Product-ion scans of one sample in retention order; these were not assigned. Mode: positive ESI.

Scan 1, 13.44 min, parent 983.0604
mz: [533.3076, 621.8298, 673.4384, 676.8270, 717.8380, 775.0958, 816.8627, 922.0031, 923.0024, 943.9840]
abundance: [10, 11, 13, 12, 11, 11, 14, 100, 28, 50]

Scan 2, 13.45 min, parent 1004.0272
mz: [453.7847, 548.4321, 552.8049, 637.9503, 645.9871, 683.9924, 759.9868, 922.0569, 943.9998, 944.9864]
abundance: [12, 20, 18, 13, 13, 13, 12, 18, 100, 53]

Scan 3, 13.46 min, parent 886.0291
mz: [371.1089, 402.9001, 562.8480, 570.9716, 615.4015, 642.8969, 655.9654, 800.8342, 843.9830, 844.9896]
abundance: [7, 7, 8, 8, 6, 8, 10, 7, 100, 14]

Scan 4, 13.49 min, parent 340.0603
mz: [189.0415, 197.0465, 211.0694, 226.1677, 256.2653, 257.2711, 272.0998, 309.0740, 313.2045, 340.0593]
abundance: [10, 10, 8, 12, 8, 12, 7, 7, 15, 100]

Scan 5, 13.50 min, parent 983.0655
mz: [348.1800, 356.9690, 562.1983, 621.7566, 689.5450, 786.6198, 844.0624, 922.0117, 923.0189, 944.0001]
abundance: [13, 19, 11, 10, 14, 14, 11, 100, 26, 17]

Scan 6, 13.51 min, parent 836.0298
mz: [220.1664, 355.0832, 360.9972, 482.8625, 579.9307, 645.0941, 660.8759, 807.9881, 808.9973, 836.0327]
abundance: [12, 20, 19, 14, 13, 11, 11, 100, 36, 68]

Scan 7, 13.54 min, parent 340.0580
mz: [225.0453, 235.1662, 244.1263, 282.9467, 294.2516, 297.1139, 320.2679, 326.0309, 338.2291, 340.0580]
abundance: [8, 7, 9, 8, 8, 8, 8, 8, 10, 100]

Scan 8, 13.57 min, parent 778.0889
mz: [225.0459, 300.0770, 352.0292, 430.8932, 546.8389, 565.1882, 601.0553, 620.8172, 652.1984, 693.9843]
abundance: [13, 13, 11, 19, 11, 13, 12, 12, 16, 100]

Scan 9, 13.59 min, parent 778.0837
mz: [416.0706, 460.9149, 519.8171, 541.7705, 562.7661, 635.1860, 665.0087, 693.9891, 694.0413, 694.9712]
abundance: [12, 13, 12, 12, 12, 13, 14, 100, 20, 16]

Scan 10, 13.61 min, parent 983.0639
mz: [342.9536, 493.3918, 636.0486, 636.9034, 679.9160, 730.6832, 922.0143, 923.0204, 924.0258, 943.9974]
abundance: [7, 8, 9, 8, 8, 8, 100, 17, 12, 10]

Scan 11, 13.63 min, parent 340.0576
mz: [197.0468, 198.9022, 208.9952, 211.0685, 215.8916, 221.1355, 256.2579, 303.0005, 326.0191, 331.2149]
abundance: [100, 24, 40, 29, 38, 49, 35, 32, 37, 35]

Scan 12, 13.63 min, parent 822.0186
mz: [203.0715, 263.0012, 405.9749, 473.3182, 508.0081, 578.9015, 611.8721, 620.9293, 699.1370, 822.0157]
abundance: [24, 18, 23, 18, 19, 26, 21, 20, 20, 100]

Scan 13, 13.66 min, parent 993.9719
mz: [480.5027, 498.4886, 533.5132, 566.9017, 648.0488, 654.9543, 657.3119, 922.0103, 922.9861, 993.9728]
abundance: [12, 11, 10, 10, 11, 9, 10, 100, 11, 27]

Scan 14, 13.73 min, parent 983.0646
mz: [440.0895, 442.0001, 442.4872, 537.8631, 562.9737, 634.8362, 682.8568, 790.0023, 922.0009, 922.9933]
abundance: [18, 15, 17, 9, 12, 11, 13, 12, 100, 48]

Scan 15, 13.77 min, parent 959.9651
mz: [203.0966, 378.9904, 502.9588, 654.9003, 674.6696, 694.3969, 698.7441, 808.6694, 921.9985, 957.9959]
abundance: [7, 8, 6, 7, 8, 8, 7, 7, 7, 100]

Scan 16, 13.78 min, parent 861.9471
mz: [281.2464, 371.0298, 498.9489, 636.8345, 644.9208, 652.9619, 702.9978, 710.1022, 759.0142, 861.9510]
abundance: [11, 9, 8, 9, 11, 11, 9, 9, 11, 100]

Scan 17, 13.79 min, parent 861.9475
mz: [333.9153, 414.8344, 498.8659, 512.8575, 576.9293, 649.6612, 678.9116, 718.0390, 816.1141, 861.9490]
abundance: [16, 11, 15, 17, 12, 10, 11, 13, 12, 100]

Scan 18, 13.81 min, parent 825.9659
mz: [254.9184, 331.0171, 445.9289, 560.4730, 572.3899, 686.9767, 690.3643, 822.0135, 823.0222, 825.9657]
abundance: [3, 3, 4, 3, 2, 2, 2, 7, 4, 100]

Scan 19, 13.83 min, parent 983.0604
mz: [534.8544, 682.8871, 696.7253, 745.6905, 789.9953, 808.7879, 874.0362, 922.0042, 923.0283, 924.0841]
abundance: [9, 11, 12, 9, 14, 12, 10, 100, 37, 9]

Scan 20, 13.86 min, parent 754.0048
mz: [257.9369, 320.8163, 394.9328, 545.9432, 563.9196, 567.1342, 579.9393, 711.9605, 712.9541, 713.9542]
abundance: [3, 4, 3, 4, 4, 3, 8, 100, 19, 49]

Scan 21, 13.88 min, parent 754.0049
mz: [295.0646, 459.9313, 476.0056, 522.0261, 531.7866, 579.9357, 668.2267, 711.9543, 712.9705, 713.9563]
abundance: [4, 5, 3, 4, 6, 8, 3, 100, 11, 40]

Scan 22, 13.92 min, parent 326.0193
mz: [192.9285, 201.1848, 215.2008, 251.2356, 265.2428, 285.2782, 286.2855, 299.2324, 303.2867, 326.0223]
abundance: [15, 28, 36, 14, 17, 100, 15, 16, 15, 49]

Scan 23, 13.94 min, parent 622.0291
mz: [284.0393, 374.0507, 397.3432, 434.0048, 455.9951, 466.7543, 536.1565, 540.0115, 545.1314, 622.0338]
abundance: [7, 8, 9, 9, 9, 6, 13, 18, 8, 100]

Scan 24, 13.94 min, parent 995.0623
mz: [302.1472, 590.8273, 603.8728, 607.9742, 678.8322, 921.9044, 922.0107, 923.0124, 923.9921, 924.0227]
abundance: [12, 14, 9, 9, 10, 9, 100, 22, 10, 14]

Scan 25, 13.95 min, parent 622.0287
mz: [164.9870, 247.0806, 267.0263, 268.9459, 393.8876, 423.9541, 449.7337, 477.9953, 540.0010, 622.0272]
abundance: [7, 6, 8, 6, 8, 6, 6, 10, 14, 100]

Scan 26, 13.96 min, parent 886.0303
mz: [225.9319, 377.0384, 434.9006, 636.9519, 666.7624, 679.8487, 763.0167, 789.1197, 843.9848, 844.9891]
abundance: [9, 7, 6, 12, 7, 6, 8, 6, 100, 22]

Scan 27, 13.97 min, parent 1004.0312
mz: [607.7973, 611.7476, 750.0697, 777.9228, 826.6293, 836.6308, 916.9911, 943.9910, 944.9883, 945.9948]
abundance: [11, 10, 14, 15, 13, 10, 12, 100, 36, 12]

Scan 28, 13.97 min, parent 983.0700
mz: [218.0846, 423.4686, 643.3410, 676.7980, 684.9956, 861.3216, 922.0130, 923.0292, 924.0015, 943.9908]
abundance: [34, 20, 20, 16, 19, 15, 100, 54, 17, 26]

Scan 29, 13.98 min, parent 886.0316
mz: [364.9995, 552.9747, 561.9158, 575.0208, 596.9008, 622.9514, 685.4893, 739.0046, 843.9850, 844.9761]
abundance: [7, 8, 9, 7, 8, 8, 8, 12, 100, 28]

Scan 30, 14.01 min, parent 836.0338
mz: [449.1624, 453.0882, 487.0072, 660.8683, 684.7050, 691.7280, 807.9963, 808.4040, 809.0213, 836.0325]
abundance: [10, 9, 13, 11, 9, 13, 100, 12, 16, 36]

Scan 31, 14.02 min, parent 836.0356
mz: [216.1016, 427.0482, 451.9445, 535.8815, 571.8889, 656.8173, 693.9987, 719.0635, 808.0021, 836.0327]
abundance: [21, 13, 17, 17, 15, 15, 13, 12, 100, 67]

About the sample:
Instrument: maXis
Sample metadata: run type: blank; method: C18 reversed phase, ESI, maXis Q-TOF
Study: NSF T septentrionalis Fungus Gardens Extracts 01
